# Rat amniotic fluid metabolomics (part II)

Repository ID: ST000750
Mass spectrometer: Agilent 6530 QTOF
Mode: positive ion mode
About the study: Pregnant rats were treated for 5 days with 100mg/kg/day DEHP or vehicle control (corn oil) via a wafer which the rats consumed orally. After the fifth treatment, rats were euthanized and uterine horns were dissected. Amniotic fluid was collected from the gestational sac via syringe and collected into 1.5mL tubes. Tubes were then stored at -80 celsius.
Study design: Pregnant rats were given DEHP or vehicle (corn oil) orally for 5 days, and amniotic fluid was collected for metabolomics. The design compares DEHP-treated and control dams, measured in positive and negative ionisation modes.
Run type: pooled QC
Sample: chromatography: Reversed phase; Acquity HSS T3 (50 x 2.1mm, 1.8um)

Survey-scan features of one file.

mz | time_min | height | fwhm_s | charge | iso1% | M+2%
351.247 | 22.68 | 7.0e4 | 2 | 1 | 23 | -
385.168 | 22.68 | 6.0e4 | 3 | 1 | 24 | 39
373.212 | 22.68 | 3.8e4 | 3 | 1 | 23 | -
695.436 | 22.68 | 3.1e4 | 3 | 1 | 50 | 16
379.283 | 22.69 | 1.1e5 | 3 | 1 | 24 | -
305.250 | 22.69 | 6.1e4 | 3 | 1 | 22 | -
671.435 | 22.69 | 2.1e4 | 3 | 1 | 49 | 15
343.195 | 22.70 | 7.7e4 | 3 | 1 | 22 | -
385.273 | 22.70 | 3.4e4 | 3 | 1 | 25 | -
361.168 | 22.70 | 3.2e4 | 3 | - | - | -
172.101 | 22.70 | 2.2e4 | 3 | 2 | 23 | -
647.435 | 22.70 | 1.4e4 | 3 | - | - | -
319.196 | 22.70 | 6.6e4 | 3 | 1 | 20 | -
309.240 | 22.70 | 1.4e4 | 2 | - | - | -
337.169 | 22.71 | 2.8e4 | 3 | 1 | 23 | 46
325.270 | 22.73 | 2.1e4 | 3 | - | - | -
337.268 | 22.73 | 1.5e4 | 4 | - | - | -
369.298 | 22.75 | 2.7e4 | 3 | 1 | 23 | -
457.345 | 22.75 | 3.8e4 | 4 | 1 | 29 | -
413.324 | 22.75 | 3.2e4 | 3 | 1 | 23 | -
501.377 | 22.75 | 2.4e4 | 3 | 1 | 33 | -
545.403 | 22.75 | 2.2e4 | 3 | - | - | -
677.480 | 22.75 | 1.2e4 | 3 | - | - | -
589.430 | 22.76 | 1.8e4 | 3 | 1 | 42 | 11
633.456 | 22.76 | 1.4e4 | 3 | 1 | 37 | 13
206.632 | 22.76 | 1.4e4 | 7 | 2 | 39 | -
363.253 | 22.80 | 1.3e4 | 3 | 1 | 34 | -
406.328 | 22.80 | 1.2e4 | 3 | - | - | -
336.222 | 22.83 | 2.1e5 | 4 | 1 | 21 | 3
295.195 | 22.83 | 1.9e5 | 4 | 1 | 16 | 3
395.222 | 22.83 | 1.3e5 | 5 | 1 | 23 | 40
551.436 | 22.83 | 6.8e4 | 3 | 1 | 34 | 8
354.198 | 22.83 | 2.8e4 | 5 | - | - | -
301.212 | 22.83 | 2.8e4 | 4 | - | - | -
168.615 | 22.83 | 2.7e4 | 4 | 2 | 26 | -
845.622 | 22.83 | 2.2e4 | 3 | 1 | 51 | 18
341.202 | 22.83 | 1.8e4 | 4 | 1 | 23 | -
573.417 | 22.83 | 1.6e4 | 3 | 1 | 37 | -
393.222 | 22.83 | 1.5e4 | 4 | 1 | 28 | -
379.219 | 22.83 | 1.2e4 | 4 | - | - | -
635.394 | 22.83 | 1.2e4 | 3 | - | - | -
408.309 | 22.84 | 2.6e4 | 3 | 1 | 28 | -
369.211 | 22.84 | 2.1e4 | 3 | 1 | 29 | -
284.295 | 22.85 | 1.8e4 | 4 | 1 | 24 | -
306.277 | 22.85 | 1.8e4 | 4 | - | - | -
334.310 | 22.85 | 1.3e4 | 4 | - | - | -
356.293 | 22.85 | 5.8e4 | 4 | 1 | 25 | -
891.704 | 22.88 | 1.6e4 | 23 | 1 | 62 | 22
365.268 | 22.89 | 7.1e4 | 3 | 1 | 24 | -
339.286 | 22.90 | 1.7e4 | 3 | - | - | -
339.190 | 22.90 | 1.5e4 | 2 | - | - | -
327.228 | 22.90 | 1.3e4 | 3 | 1 | 22 | -
332.293 | 22.91 | 1.7e5 | 3 | 1 | 21 | 3
321.212 | 22.91 | 1.1e5 | 3 | 1 | 20 | -
310.311 | 22.91 | 7.1e4 | 3 | 1 | 22 | 3
380.212 | 22.91 | 6.0e4 | 3 | 1 | 25 | 40
603.456 | 22.91 | 3.1e4 | 3 | 1 | 37 | -
362.238 | 22.91 | 3.0e4 | 3 | 1 | 28 | -
383.312 | 22.91 | 2.7e4 | 3 | 1 | 23 | -
515.392 | 22.91 | 2.3e4 | 3 | 1 | 31 | 12
559.418 | 22.91 | 2.1e4 | 3 | 1 | 32 | 13
647.472 | 22.91 | 1.4e4 | 3 | 1 | 67 | 24
381.298 | 22.92 | 7.5e4 | 3 | 1 | 26 | -
563.267 | 22.92 | 3.4e4 | 4 | 1 | 37 | 10
427.339 | 22.92 | 2.9e4 | 3 | 1 | 26 | -
471.363 | 22.93 | 1.9e4 | 4 | 1 | 42 | -
371.227 | 22.95 | 3.0e4 | 3 | 1 | 26 | -
389.200 | 22.95 | 1.6e4 | 3 | 1 | 28 | -
409.238 | 22.95 | 1.4e4 | 6 | - | - | -
309.210 | 22.95 | 1.3e4 | 7 | 1 | 21 | -
213.640 | 22.96 | 1.8e4 | 12 | 2 | 32 | -
358.310 | 23.01 | 3.7e5 | 3 | 1 | 23 | 3
336.327 | 23.01 | 8.0e4 | 3 | 1 | 23 | 4
187.641 | 23.01 | 2.4e4 | 3 | 2 | 26 | -
269.247 | 23.03 | 1.6e4 | 4 | 1 | 21 | -
365.247 | 23.07 | 2.2e5 | 3 | 1 | 24 | 4
191.109 | 23.07 | 1.3e5 | 3 | 2 | 24 | -
343.264 | 23.07 | 1.3e5 | 3 | 1 | 24 | 3
362.238 | 23.07 | 3.0e4 | 2 | 2 | 50 | -
360.294 | 23.07 | 2.6e4 | 2 | 1 | 28 | -
413.268 | 23.08 | 2.1e5 | 3 | 1 | 25 | 5
350.238 | 23.10 | 1.7e4 | 2 | 2 | 50 | -
319.264 | 23.10 | 4.0e5 | 3 | 1 | 21 | 3
393.299 | 23.10 | 4.2e4 | 5 | 1 | 26 | -
179.109 | 23.11 | 2.5e5 | 3 | 2 | 24 | -
338.237 | 23.11 | 1.2e5 | 3 | 2 | 46 | -
341.246 | 23.11 | 5.4e4 | 3 | 1 | 22 | -
287.237 | 23.11 | 2.7e4 | 3 | 1 | 22 | -
326.236 | 23.14 | 1.3e4 | 2 | - | - | -
167.109 | 23.15 | 6.4e4 | 3 | 2 | 24 | -
187.623 | 23.15 | 2.2e4 | 3 | 2 | 21 | -
295.263 | 23.15 | 2.2e4 | 3 | - | - | -
323.227 | 23.17 | 1.3e5 | 4 | 1 | 19 | 3
364.253 | 23.17 | 1.1e5 | 4 | 1 | 24 | -
607.497 | 23.17 | 2.9e4 | 3 | 1 | 42 | 11
182.630 | 23.17 | 2.4e4 | 4 | 2 | 23 | -
929.722 | 23.17 | 1.3e4 | 3 | 1 | 61 | 25
334.308 | 23.17 | 1.3e4 | 3 | - | - | -
423.253 | 23.18 | 1.2e5 | 4 | 1 | 24 | 38
382.228 | 23.18 | 2.6e4 | 4 | 1 | 28 | 39
329.243 | 23.18 | 2.5e4 | 3 | 1 | 22 | -
407.254 | 23.18 | 1.6e4 | 3 | 1 | 35 | -
891.705 | 23.19 | 1.4e4 | 5 | 1 | 59 | 23
660.561 | 23.21 | 1.2e4 | 3 | 1 | 47 | -
583.255 | 23.23 | 3.1e4 | 3 | 1 | 45 | 21
645.292 | 23.23 | 2.2e4 | 3 | 1 | 42 | 11
613.266 | 23.23 | 1.3e4 | 3 | 1 | 46 | 16
360.325 | 23.24 | 2.3e6 | 4 | 1 | 26 | 3
338.343 | 23.24 | 1.1e6 | 4 | 1 | 24 | 3
675.678 | 23.24 | 5.7e5 | 3 | 1 | 48 | 12
188.648 | 23.24 | 9.3e4 | 5 | 2 | 26 | -
422.295 | 23.24 | 8.9e4 | 5 | 1 | 26 | -
759.629 | 23.24 | 7.5e4 | 3 | 1 | 51 | 14
357.316 | 23.24 | 5.7e4 | 4 | 2 | 51 | -
863.315 | 23.24 | 5.5e4 | 2 | 2 | 126 | -
697.658 | 23.24 | 4.2e4 | 4 | 1 | 49 | 14
394.263 | 23.24 | 3.4e4 | 5 | 1 | 31 | 43
525.982 | 23.24 | 3.0e4 | 3 | 2 | 69 | -
694.648 | 23.24 | 2.1e4 | 2 | 2 | 100 | -
440.268 | 23.24 | 1.4e4 | 5 | - | - | -
777.600 | 23.24 | 1.4e4 | 4 | 1 | 50 | -
681.684 | 23.24 | 1.2e4 | 4 | 1 | 45 | -
209.162 | 23.25 | 3.9e4 | 5 | 2 | 30 | -
433.265 | 23.25 | 1.9e4 | 5 | 1 | 37 | -
383.400 | 23.26 | 1.5e4 | 6 | 1 | 26 | -
369.383 | 23.26 | 1.2e4 | 6 | 1 | 29 | -
345.280 | 23.28 | 1.2e4 | 3 | 1 | 29 | -
367.262 | 23.29 | 2.0e4 | 3 | 1 | 25 | -
192.117 | 23.29 | 1.4e4 | 3 | 2 | 26 | -
175.622 | 23.33 | 6.3e4 | 3 | 2 | 21 | -
155.111 | 23.33 | 1.7e4 | 3 | 2 | 19 | -
290.238 | 23.33 | 1.2e4 | 2 | 2 | 41 | -
180.117 | 23.36 | 1.7e4 | 3 | 2 | 22 | -
321.279 | 23.36 | 1.5e4 | 3 | 1 | 23 | -
441.300 | 23.40 | 2.2e4 | 8 | 1 | 30 | 7
168.117 | 23.42 | 3.7e4 | 3 | 2 | 22 | -
188.632 | 23.42 | 3.2e4 | 3 | 2 | 26 | -
297.279 | 23.43 | 1.5e4 | 3 | 1 | 20 | -
193.125 | 23.46 | 1.3e4 | 3 | 2 | 28 | -
143.959 | 23.48 | 8.8e4 | 106 | - | - | -
140.995 | 23.50 | 2.8e4 | 105 | - | - | -
101.965 | 23.50 | 1.2e4 | 105 | - | - | -
184.986 | 23.51 | 8.2e4 | 105 | - | - | -
485.362 | 23.53 | 3.9e4 | 3 | 1 | 31 | -
99.970 | 23.53 | 3.1e4 | 105 | - | - | -
362.341 | 23.57 | 1.0e5 | 3 | 1 | 24 | 4
340.358 | 23.57 | 5.2e4 | 3 | 1 | 24 | -
701.689 | 23.57 | 1.4e4 | 3 | 1 | 46 | -
453.335 | 23.58 | 4.5e4 | 11 | 1 | 32 | -
357.249 | 23.61 | 1.4e4 | 4 | 2 | 44 | -
145.955 | 23.61 | 3.4e4 | 105 | - | - | -
186.981 | 23.61 | 3.4e4 | 105 | - | - | -
388.356 | 23.64 | 2.0e5 | 3 | 1 | 25 | 4
366.374 | 23.64 | 5.0e4 | 3 | 1 | 28 | -
202.664 | 23.64 | 1.4e4 | 3 | 2 | 29 | -
142.991 | 23.66 | 1.1e4 | 105 | - | - | -
370.258 | 23.71 | 4.0e4 | 4 | 2 | 43 | -
701.560 | 23.71 | 2.1e4 | 4 | 1 | 45 | -
723.543 | 23.71 | 1.7e4 | 4 | 1 | 48 | 18
174.957 | 23.76 | 1.1e4 | 80 | - | - | -
469.367 | 23.81 | 2.2e5 | 4 | 1 | 34 | 6
915.732 | 23.81 | 1.6e4 | 3 | 1 | 65 | -
429.374 | 23.82 | 2.1e4 | 3 | 1 | 34 | 9
189.638 | 23.83 | 2.5e4 | 3 | 2 | 24 | -
553.391 | 23.86 | 1.4e4 | 3 | 1 | 37 | 13
722.555 | 23.87 | 5.0e4 | 4 | 1 | 46 | 13
917.721 | 23.91 | 4.9e4 | 20 | - | - | -
918.724 | 23.94 | 3.0e4 | 11 | 1 | 35 | 9
891.705 | 23.94 | 1.4e4 | 11 | 1 | 61 | 26
695.574 | 23.96 | 1.5e4 | 10 | 1 | 56 | 18
778.533 | 24.01 | 1.2e4 | 6 | 1 | 49 | -
793.545 | 24.01 | 1.2e4 | 5 | 1 | 50 | -
725.559 | 24.02 | 3.0e5 | 4 | 1 | 45 | 10
371.266 | 24.02 | 1.9e5 | 5 | 2 | 45 | -
722.547 | 24.02 | 3.7e4 | 4 | 2 | 94 | -
400.765 | 24.02 | 2.0e4 | 4 | 2 | 46 | -
705.582 | 24.02 | 2.0e4 | 5 | 1 | 18 | -
787.528 | 24.02 | 2.0e4 | 4 | 1 | 49 | -
413.241 | 24.02 | 1.6e4 | 6 | 2 | 49 | -
756.547 | 24.02 | 1.3e4 | 4 | 2 | 65 | -
723.548 | 24.03 | 1.7e4 | 4 | - | - | -
380.252 | 24.03 | 1.5e4 | 4 | 2 | 45 | -
852.553 | 24.05 | 2.3e4 | 4 | 1 | 58 | 18
917.720 | 24.08 | 2.0e4 | 12 | - | - | -
828.551 | 24.10 | 2.1e4 | 5 | 1 | 51 | -
728.522 | 24.11 | 8.7e4 | 4 | 1 | 42 | 12
372.747 | 24.11 | 4.9e4 | 4 | 2 | 47 | -
706.539 | 24.11 | 4.7e4 | 4 | 1 | 43 | 12
422.761 | 24.11 | 1.2e4 | 4 | 2 | 55 | -
695.575 | 24.16 | 2.5e4 | 7 | 1 | 53 | 16
384.273 | 24.16 | 1.3e4 | 5 | 2 | 46 | -
867.704 | 24.17 | 1.4e4 | 16 | 1 | 59 | -
732.554 | 24.22 | 6.6e4 | 6 | 1 | 45 | 13
385.754 | 24.22 | 6.2e4 | 6 | 2 | 49 | -
822.524 | 24.22 | 1.2e4 | 7 | 1 | 50 | -
754.536 | 24.23 | 1.5e5 | 6 | 1 | 45 | 11
372.272 | 24.24 | 3.5e4 | 4 | 2 | 43 | -
705.590 | 24.24 | 3.0e4 | 4 | 1 | 46 | 12
727.572 | 24.25 | 5.2e4 | 4 | 1 | 43 | -
828.552 | 24.27 | 8.2e4 | 4 | 1 | 50 | 16
829.552 | 24.27 | 4.1e4 | 3 | 1 | 31 | 7
422.762 | 24.28 | 2.7e4 | 4 | 2 | 55 | -
807.569 | 24.28 | 1.9e4 | 6 | - | - | -
805.050 | 24.33 | 1.6e4 | 4 | - | - | -
804.554 | 24.34 | 3.2e5 | 5 | 1 | 48 | 14
782.571 | 24.34 | 2.0e5 | 4 | 1 | 48 | 13
410.763 | 24.34 | 1.2e5 | 5 | 2 | 47 | -
801.542 | 24.34 | 1.8e4 | 4 | 2 | 106 | -
478.330 | 24.34 | 1.6e4 | 8 | 1 | 31 | -
872.540 | 24.34 | 1.5e4 | 5 | 1 | 58 | -
866.523 | 24.34 | 1.3e4 | 4 | 1 | 51 | 21
862.508 | 24.34 | 1.3e4 | 7 | 1 | 46 | 44
780.552 | 24.40 | 2.2e5 | 5 | 1 | 47 | -
758.570 | 24.40 | 1.3e5 | 5 | 1 | 45 | 12
398.762 | 24.40 | 8.1e4 | 5 | 2 | 47 | -
781.047 | 24.40 | 1.3e4 | 2 | - | - | -
848.538 | 24.41 | 1.3e4 | 5 | 1 | 52 | -
423.769 | 24.46 | 2.9e4 | 5 | 2 | 51 | -
830.568 | 24.47 | 7.3e4 | 5 | 1 | 50 | 17
808.585 | 24.47 | 4.0e4 | 6 | 1 | 50 | 18
867.704 | 24.48 | 1.6e4 | 13 | - | - | -
452.364 | 24.51 | 2.9e4 | 4 | 1 | 34 | 6
430.381 | 24.51 | 2.9e4 | 4 | - | - | -
429.374 | 24.51 | 1.9e4 | 4 | - | - | -
431.387 | 24.51 | 1.5e4 | 4 | 1 | 25 | -
748.529 | 24.52 | 2.4e4 | 4 | 1 | 49 | 14
393.742 | 24.52 | 1.7e4 | 4 | 2 | 47 | -
753.589 | 24.59 | 1.4e5 | 4 | 1 | 46 | 12
731.606 | 24.59 | 5.2e4 | 4 | 1 | 46 | 13
369.352 | 24.60 | 9.2e4 | 4 | 1 | 30 | 4
806.567 | 24.60 | 8.5e4 | 5 | 1 | 50 | -
385.280 | 24.60 | 4.1e4 | 4 | 2 | 50 | -
784.585 | 24.60 | 3.8e4 | 8 | 1 | 51 | 17
411.769 | 24.60 | 2.4e4 | 4 | 2 | 49 | -
740.559 | 24.60 | 2.0e4 | 5 | 1 | 47 | 18
423.769 | 24.60 | 1.6e4 | 4 | 2 | 54 | -
695.574 | 24.61 | 9.1e4 | 5 | 1 | 50 | 14
724.529 | 24.61 | 3.7e4 | 3 | 1 | 48 | 16
788.556 | 24.61 | 3.7e4 | 4 | 1 | 56 | 21
381.741 | 24.61 | 2.9e4 | 3 | 2 | 49 | -
562.517 | 24.61 | 2.2e4 | 4 | 1 | 39 | 10
709.554 | 24.61 | 2.1e4 | 6 | 1 | 53 | 23
689.569 | 24.61 | 2.1e4 | 7 | 1 | 50 | 16
917.719 | 24.61 | 1.8e4 | 15 | 1 | 61 | 23
766.571 | 24.61 | 1.7e4 | 4 | 1 | 53 | -
746.516 | 24.61 | 1.2e4 | 4 | - | - | -
774.543 | 24.64 | 1.2e4 | 6 | 1 | 51 | 22
818.536 | 24.66 | 1.2e4 | 4 | - | - | -
756.554 | 24.67 | 2.8e5 | 6 | 1 | 45 | 11
734.572 | 24.67 | 1.1e5 | 5 | 1 | 46 | 12
386.763 | 24.68 | 5.7e4 | 5 | 2 | 47 | -
824.540 | 24.68 | 1.5e4 | 6 | 1 | 48 | -
757.050 | 24.68 | 1.3e4 | 3 | - | - | -
709.554 | 24.75 | 1.7e4 | 5 | 1 | 51 | 21
750.543 | 24.75 | 1.2e4 | 5 | 1 | 51 | 17
790.571 | 24.76 | 3.1e4 | 4 | 1 | 48 | 27
768.588 | 24.76 | 1.5e4 | 5 | 1 | 53 | 20
779.560 | 24.81 | 2.2e4 | 4 | 2 | 95 | -
840.534 | 24.81 | 1.3e4 | 8 | 1 | 53 | -
782.568 | 24.81 | 3.2e5 | 7 | 1 | 46 | 12
760.586 | 24.81 | 2.0e5 | 5 | 1 | 47 | 12
399.770 | 24.81 | 1.2e5 | 6 | 2 | 46 | -
783.064 | 24.81 | 2.0e4 | 5 | - | - | -
478.330 | 24.81 | 1.7e4 | 6 | 1 | 31 | -
850.554 | 24.81 | 1.6e4 | 7 | 1 | 50 | -
844.537 | 24.81 | 1.4e4 | 6 | 1 | 52 | 18
400.271 | 24.82 | 5.3e4 | 7 | 2 | 31 | -
755.602 | 24.86 | 1.4e4 | 4 | - | - | -
816.586 | 24.89 | 3.4e4 | 5 | 1 | 52 | 16
794.603 | 24.89 | 1.4e4 | 6 | 1 | 56 | 20
856.586 | 24.90 | 4.2e4 | 5 | 1 | 54 | 17
834.601 | 24.90 | 2.0e4 | 5 | 1 | 49 | -
436.780 | 24.90 | 1.3e4 | 5 | 2 | 58 | -
695.574 | 24.92 | 2.5e4 | 7 | 1 | 50 | 16
893.718 | 24.92 | 1.5e4 | 7 | - | - | -
709.553 | 24.93 | 2.3e4 | 7 | 1 | 50 | 18
917.719 | 24.93 | 1.6e4 | 7 | 1 | 68 | 25
768.556 | 24.97 | 1.5e4 | 4 | 1 | 52 | -
832.585 | 25.00 | 2.8e5 | 6 | 1 | 53 | 15
810.602 | 25.00 | 1.8e5 | 6 | 1 | 50 | 14
833.080 | 25.00 | 2.0e4 | 3 | - | - | -
829.572 | 25.00 | 1.6e4 | 4 | 2 | 102 | -
424.778 | 25.01 | 8.3e4 | 6 | 2 | 52 | -
506.361 | 25.01 | 1.2e4 | 9 | 1 | 32 | 8
808.584 | 25.06 | 1.8e5 | 5 | 1 | 49 | -
786.601 | 25.06 | 8.7e4 | 6 | 1 | 49 | 14
412.778 | 25.07 | 5.1e4 | 6 | 2 | 50 | -
917.723 | 25.12 | 1.8e4 | 14 | 1 | 68 | -
687.499 | 25.16 | 2.1e4 | 5 | 1 | 46 | -
742.573 | 25.16 | 1.5e4 | 5 | 1 | 47 | 25
776.561 | 25.23 | 1.4e4 | 5 | 1 | 50 | -
407.758 | 25.23 | 1.3e4 | 5 | 2 | 53 | -
663.497 | 25.25 | 2.9e4 | 5 | 1 | 45 | 13
695.575 | 25.26 | 3.2e4 | 33 | 1 | 51 | 15
709.554 | 25.27 | 3.1e4 | 15 | 1 | 50 | -
613.481 | 25.27 | 1.4e4 | 5 | 1 | 42 | -
746.607 | 25.31 | 2.9e4 | 6 | 1 | 46 | 14
768.588 | 25.31 | 4.3e4 | 5 | 1 | 46 | 15
392.780 | 25.31 | 1.3e4 | 6 | 2 | 53 | -
781.620 | 25.33 | 1.6e4 | 4 | 1 | 49 | 17
639.496 | 25.33 | 1.5e4 | 5 | 1 | 43 | 12
834.599 | 25.33 | 1.5e4 | 5 | 1 | 53 | -
759.637 | 25.33 | 1.2e4 | 6 | 1 | 52 | 17
736.544 | 25.37 | 2.4e4 | 5 | 1 | 54 | 15
685.440 | 25.38 | 1.7e5 | 5 | 1 | 45 | 11
708.513 | 25.38 | 3.2e4 | 5 | - | - | -
663.458 | 25.38 | 1.6e4 | 4 | 1 | 50 | 13
392.231 | 25.38 | 1.3e4 | 5 | - | - | -
784.583 | 25.45 | 2.2e4 | 5 | - | - | -
762.601 | 25.45 | 1.9e4 | 7 | 1 | 51 | 19
400.778 | 25.46 | 1.7e4 | 6 | 2 | 48 | -
589.481 | 25.47 | 1.6e4 | 5 | 1 | 38 | 9
893.721 | 25.56 | 6.5e4 | 37 | - | - | -
894.725 | 25.58 | 3.7e4 | 38 | 1 | 33 | -
810.599 | 25.64 | 4.6e4 | 6 | - | - | -
788.618 | 25.64 | 3.3e4 | 6 | 1 | 44 | 16
413.786 | 25.64 | 2.5e4 | 7 | 2 | 50 | -
639.497 | 25.67 | 6.4e4 | 5 | 1 | 42 | 11
811.662 | 25.69 | 2.8e4 | 5 | 1 | 51 | 16
833.650 | 25.70 | 2.9e4 | 5 | 1 | 58 | 17
425.311 | 25.72 | 2.6e4 | 7 | 2 | 58 | -
689.514 | 25.76 | 2.0e4 | 6 | 1 | 49 | 14
615.497 | 25.78 | 5.5e4 | 5 | 1 | 40 | 10
941.722 | 25.78 | 1.2e4 | 59 | 1 | 66 | -
168.983 | 25.82 | 3.4e4 | 88 | 1 | 17 | -
665.513 | 25.92 | 4.3e4 | 6 | 1 | 45 | 14
806.650 | 25.94 | 1.5e4 | 5 | 1 | 54 | 18
641.513 | 26.02 | 4.8e4 | 6 | 1 | 41 | 12
174.957 | 26.06 | 1.2e4 | 64 | - | - | -
832.897 | 26.07 | 2.0e4 | 5 | 1 | 55 | 17
920.741 | 26.07 | 2.3e4 | 15 | 1 | 33 | 10
141.000 | 26.09 | 1.9e4 | 28 | - | - | -
185.002 | 26.10 | 5.6e4 | 28 | - | - | -
143.965 | 26.12 | 5.9e4 | 28 | - | - | -
99.965 | 26.16 | 2.1e4 | 28 | - | - | -
167.024 | 26.27 | 2.0e4 | 28 | - | - | -
174.971 | 26.29 | 1.2e4 | 28 | - | - | -
84.953 | 26.30 | 1.2e5 | 28 | - | - | -
591.645 | 26.30 | 2.9e4 | 6 | 1 | 44 | 10
186.998 | 26.31 | 2.2e4 | 28 | 1 | 14 | -
145.961 | 26.32 | 2.3e4 | 28 | - | - | -
921.007 | 26.34 | 3.9e4 | 27 | - | - | -
413.398 | 26.36 | 2.1e4 | 7 | 2 | 55 | -
787.888 | 26.36 | 1.8e4 | 7 | 1 | 55 | -
920.004 | 26.37 | 6.4e4 | 28 | - | - | -
835.902 | 26.48 | 6.3e4 | 4 | 1 | 52 | 14
813.911 | 26.48 | 3.6e4 | 5 | 1 | 57 | 17
426.410 | 26.50 | 3.7e4 | 6 | 2 | 53 | -
617.514 | 26.57 | 6.6e4 | 6 | 1 | 42 | 10
184.986 | 26.62 | 5.2e4 | 135 | - | - | -
145.955 | 26.63 | 2.2e4 | 135 | 1 | 10 | -
741.601 | 26.68 | 1.2e4 | 18 | 1 | 49 | 17
168.983 | 26.72 | 3.3e4 | 135 | - | - | -
735.574 | 26.76 | 2.2e4 | 27 | - | - | -
140.995 | 26.81 | 1.9e4 | 135 | - | - | -
736.576 | 26.81 | 1.2e4 | 27 | - | - | -
643.528 | 26.87 | 3.4e4 | 7 | 1 | 45 | 12
667.528 | 26.89 | 3.6e4 | 7 | 1 | 45 | 13
711.571 | 26.94 | 1.6e5 | 38 | 1 | 52 | 14
99.970 | 26.95 | 2.1e4 | 135 | - | - | -
369.352 | 26.95 | 1.8e4 | 35 | 1 | 29 | 7
687.570 | 27.04 | 8.0e4 | 21 | - | - | -
186.982 | 27.06 | 2.1e4 | 135 | - | - | -
688.573 | 27.07 | 4.0e4 | 21 | - | - | -
834.680 | 27.20 | 1.2e4 | 7 | 1 | 52 | 17
167.012 | 27.47 | 2.0e4 | 135 | - | - | -
670.611 | 27.53 | 3.0e4 | 7 | 1 | 56 | -
687.571 | 27.71 | 1.8e5 | 20 | 1 | 49 | 12
815.701 | 27.78 | 1.7e4 | 11 | 1 | 57 | 18
427.328 | 27.82 | 1.5e4 | 12 | 2 | 57 | -
645.544 | 28.15 | 1.3e4 | 8 | 1 | 45 | -
896.741 | 28.20 | 2.1e4 | 48 | - | - | -
895.738 | 28.24 | 3.4e4 | 49 | - | - | -
84.960 | 28.73 | 1.3e5 | 135 | - | - | -
185.001 | 28.75 | 4.2e4 | 73 | - | - | -
99.966 | 28.80 | 1.7e4 | 73 | - | - | -
143.965 | 28.83 | 4.8e4 | 73 | - | - | -
186.998 | 28.83 | 1.9e4 | 73 | - | - | -
145.960 | 28.87 | 1.8e4 | 73 | - | - | -
141.000 | 28.88 | 1.6e4 | 73 | - | - | -
719.763 | 28.95 | 1.7e4 | 52 | 1 | 53 | -
672.797 | 29.25 | 3.7e4 | 9 | 1 | 45 | 13
923.013 | 29.49 | 1.4e4 | 52 | - | - | -
922.010 | 29.53 | 2.4e4 | 51 | - | - | -
167.023 | 29.68 | 2.0e4 | 73 | - | - | -
84.953 | 29.79 | 1.3e5 | 73 | - | - | -
